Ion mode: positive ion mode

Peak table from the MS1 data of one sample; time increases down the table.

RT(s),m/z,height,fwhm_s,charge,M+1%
265,786.199,2.9e1,3,-,-
265,820.211,2.2e1,4,-,-
265,652.118,1.8e1,3,-,-
266,137.988,4.1e0,3,-,-
267,126.961,6.1e0,6,-,-
268,130.972,4.1e1,20,-,-
268,100.509,1.1e1,6,-,-
268,183.995,6.1e0,5,-,-
269,128.959,4.5e1,5,-,-
270,169.980,1.2e1,5,-,-
270,803.215,6.1e0,4,-,-
271,715.133,4.2e1,4,-,-
271,201.012,2.7e1,17,-,-
271,185.987,2.0e1,12,-,-
271,177.063,7.1e0,3,-,-
271,819.242,5.1e0,3,-,-
271,107.071,5.1e0,4,-,-
271,155.007,4.2e1,9,-,-
271,139.968,1.4e1,6,-,-
271,802.242,1.1e1,5,-,-
273,111.022,4.4e1,30,-,-
273,564.373,2.0e1,2,-,-
273,112.019,1.7e1,5,-,-
273,171.989,9.1e0,4,-,-
273,169.990,1.1e1,5,-,-
274,580.185,1.8e1,4,-,-
274,406.060,1.3e1,2,-,-
275,128.955,4.3e1,5,-,-
276,100.014,7.1e0,9,-,-
276,186.962,3.1e1,7,-,-
276,302.214,2.2e1,2,-,-
277,114.973,1.1e1,3,-,-
278,481.241,1.8e1,3,-,-
278,219.948,5.1e0,3,-,-
278,110.022,1.5e1,12,-,-
279,670.193,2.1e1,4,-,-
279,112.018,3.3e1,6,-,-
279,520.196,3.2e1,3,-,-
280,169.983,1.8e1,8,-,-
281,565.171,1.2e1,4,-,-
281,114.974,7.1e0,4,-,-
282,140.967,7.1e0,3,-,-
282,115.970,1.8e1,4,-,-
283,100.511,1.3e1,9,-,-
283,258.889,8.1e0,6,-,-
283,155.004,3.7e1,5,-,-
284,145.934,1.1e1,5,-,-
284,158.005,1.6e1,6,-,-
285,143.961,1.3e1,7,-,-
286,201.015,3.0e1,8,-,-
286,159.972,1.3e1,5,-,-
286,139.995,8.1e0,5,-,-
287,155.007,3.1e1,4,-,-
287,322.064,1.6e1,3,-,-
287,130.970,4.1e1,6,-,-
287,577.160,2.2e1,3,-,-
287,107.075,6.1e0,5,-,-
288,110.019,1.8e1,5,-,-
288,303.886,6.9e0,6,-,-
289,596.176,1.5e1,6,-,-
289,757.192,1.1e1,3,-,-
290,577.148,1.6e1,3,-,-
290,114.977,8.1e0,5,-,-
290,112.966,7.7e0,3,-,-
290,854.635,2.1e1,3,-,-
291,857.143,2.7e1,3,-,-
291,830.164,1.4e1,4,-,-
291,823.196,4.2e1,3,-,-
291,429.076,2.8e1,2,-,-
292,624.276,2.6e1,8,-,-
292,1571.431,1.3e1,3,-,-
292,826.147,3.6e1,3,-,-
292,649.094,3.1e1,4,-,-
292,812.680,2.9e1,3,-,-
292,824.632,1.4e1,2,1,64
293,648.076,4.4e1,3,-,-
293,413.068,3.6e1,4,-,-
293,785.197,1.5e1,4,-,-
293,651.117,9.5e0,3,-,-
293,156.980,8.1e0,5,-,-
294,154.999,4.0e1,6,-,-
294,595.171,2.0e1,6,-,-
294,145.934,9.6e0,8,-,-
294,677.175,6.7e0,4,-,-
295,449.093,7.1e0,4,-,-
295,130.972,4.3e1,18,-,-
296,207.072,6.9e0,4,-,-
296,102.021,4.1e0,4,-,-
297,110.022,1.6e1,9,-,-
297,139.966,1.4e1,5,-,-
297,696.456,1.0e1,4,-,-
297,548.052,7.1e0,4,-,-
298,155.004,3.6e1,11,-,-
298,581.164,3.5e1,4,-,-
298,567.175,3.4e1,3,-,-
298,143.960,7.6e0,6,-,-
299,594.279,1.7e1,4,-,-
299,112.965,1.3e1,3,-,-
300,112.020,2.6e1,34,-,-
300,145.967,9.1e0,3,-,-
300,182.992,2.2e1,3,-,-
301,624.273,2.8e1,4,-,-
301,115.969,1.6e1,7,-,-
301,671.189,3.3e1,4,-,-
301,578.153,1.2e1,4,-,-
302,155.007,3.7e1,4,-,-
302,701.197,1.3e1,5,-,-
302,102.100,2.6e1,5,-,-
302,565.163,2.3e1,3,-,-
302,137.987,4.1e0,4,-,-
303,569.322,2.9e1,4,-,-
303,331.081,2.4e1,4,-,-
303,708.121,1.1e1,4,-,-
304,110.019,1.5e1,5,-,-
304,131.089,1.0e1,3,-,-
304,149.950,7.7e0,4,-,-
305,115.964,2.2e1,8,-,-
305,100.514,1.5e1,12,-,-
305,112.520,6.1e0,6,-,-
305,111.521,6.1e0,3,-,-
306,177.058,6.1e0,4,-,-
306,317.037,4.0e1,4,-,-
307,569.191,4.3e1,3,-,-
307,552.266,2.8e1,4,-,-
307,553.254,1.1e1,3,-,-
307,111.526,8.2e0,4,-,-
308,128.958,4.3e1,4,-,-
308,186.960,3.1e1,3,-,-
308,100.511,1.6e1,21,-,-
308,358.288,9.1e0,4,-,-
309,182.991,3.0e1,4,-,-
309,111.983,2.4e1,8,-,-
309,258.890,4.2e0,5,-,-
310,169.984,1.3e1,5,-,-
310,126.961,6.3e0,7,-,-
310,155.003,4.0e1,9,-,-
311,111.023,4.5e1,18,-,-
311,799.169,3.0e1,3,-,-
311,142.971,1.4e1,6,-,-
311,172.000,1.4e1,5,-,-
311,112.967,1.2e1,10,-,-
311,639.198,3.9e1,5,-,-
311,601.185,1.4e1,3,-,-
313,550.241,2.8e1,4,-,-
313,139.996,1.5e1,3,-,-
313,159.968,1.1e1,5,-,-
313,143.955,7.6e0,6,-,-
314,401.161,1.3e1,3,-,-
314,796.302,5.1e0,5,-,-
314,258.892,5.1e0,4,-,-
314,111.988,2.2e1,10,-,-
314,123.049,1.4e1,3,-,-
314,202.007,5.1e0,5,-,-
314,138.984,4.1e0,4,-,-
315,114.976,9.1e0,11,-,-
315,892.180,2.9e1,2,-,-
315,186.958,2.4e1,5,-,-
315,144.988,4.2e0,4,-,-
316,102.094,3.0e1,24,-,-
316,875.199,2.3e1,4,-,-
317,793.101,9.5e0,2,-,-
317,508.142,9.1e0,4,-,-
318,541.125,1.1e1,5,-,-
318,757.201,3.4e1,4,-,-
319,546.057,1.7e1,4,-,-
319,172.007,8.0e0,4,-,-
320,801.184,9.1e0,3,-,-
320,735.189,6.1e0,4,-,-
320,846.217,4.3e1,4,-,-
320,182.989,3.1e1,9,-,-
320,201.011,2.8e1,11,-,-
322,520.232,3.0e1,3,-,-
322,115.970,1.4e1,4,-,-
322,241.887,1.4e1,3,-,-
323,113.017,5.1e0,3,-,-
324,111.519,7.1e0,4,-,-
324,520.242,3.1e1,7,-,-
325,115.966,1.6e1,4,-,-
325,142.965,1.3e1,3,-,-
325,155.004,4.5e1,18,-,-
325,114.972,1.1e1,3,-,-
325,156.974,9.8e0,3,-,-
326,143.966,7.1e0,4,-,-
326,112.021,2.4e1,7,-,-
326,100.512,1.7e1,4,-,-
326,158.010,1.0e1,7,-,-
327,159.965,8.1e0,6,-,-
327,112.968,1.2e1,7,-,-
327,463.109,7.1e0,5,-,-
329,102.095,2.9e1,15,-,-
329,111.986,1.9e1,10,-,-
329,509.150,1.4e1,4,-,-
330,139.993,1.3e1,2,-,-
330,479.128,8.0e0,4,-,-
330,137.988,7.1e0,8,-,-
331,494.145,3.7e1,6,-,-
331,182.990,2.7e1,6,-,-
331,517.166,1.1e1,2,-,-
331,185.990,2.1e1,4,-,-
332,201.013,3.3e1,17,-,-
